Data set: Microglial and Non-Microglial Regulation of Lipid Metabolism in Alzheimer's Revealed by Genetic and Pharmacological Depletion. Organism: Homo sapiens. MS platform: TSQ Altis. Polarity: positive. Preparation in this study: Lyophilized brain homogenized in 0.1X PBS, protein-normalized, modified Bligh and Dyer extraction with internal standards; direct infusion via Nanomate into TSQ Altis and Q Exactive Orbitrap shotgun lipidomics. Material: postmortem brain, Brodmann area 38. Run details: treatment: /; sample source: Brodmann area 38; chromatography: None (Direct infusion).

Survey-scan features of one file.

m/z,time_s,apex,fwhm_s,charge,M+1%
423.2,39,2.3e5,6,1,23
408.1,39,2.1e5,5,-,-
502.2,39,1.9e5,3,-,-
418.3,39,1.8e5,4,-,-
592.2,39,1.6e5,14,-,-
419.2,39,1.6e5,6,-,-
406.2,39,1.5e5,5,-,-
582.2,39,1.5e5,12,-,-
558.6,39,1.4e5,7,-,-
422.2,39,1.3e5,3,-,-
485.2,39,1.3e5,5,-,-
420.2,39,1.2e5,5,-,-
560.8,39,1.0e5,8,-,-
272.2,40,8.0e5,3,-,-
363.2,40,7.1e5,4,-,-
296.0,40,6.7e5,3,-,-
355.2,40,5.7e5,3,-,-
275.1,40,5.1e5,3,1,25
357.1,40,4.7e5,3,1,25
283.0,40,4.3e5,3,-,-
274.1,40,3.1e5,3,-,-
359.1,40,2.5e5,2,-,-
356.2,40,2.4e5,3,-,-
591.7,40,2.3e5,14,-,-
300.2,40,1.7e5,3,-,-
360.3,41,2.3e6,4,1,32
369.3,41,1.1e6,3,1,15
448.4,41,8.7e5,3,1,46
367.1,41,7.9e5,3,-,-
450.2,41,3.8e5,3,-,-
383.1,41,3.3e5,3,-,-
451.2,41,3.2e5,4,1,48
441.2,41,2.6e5,3,-,-
409.2,41,2.6e5,6,1,38
493.3,41,2.4e5,4,-,-
486.2,41,2.3e5,3,-,-
388.2,41,2.3e5,3,-,-
399.2,41,2.1e5,6,-,-
455.2,41,2.1e5,3,-,-
389.2,41,2.0e5,3,-,-
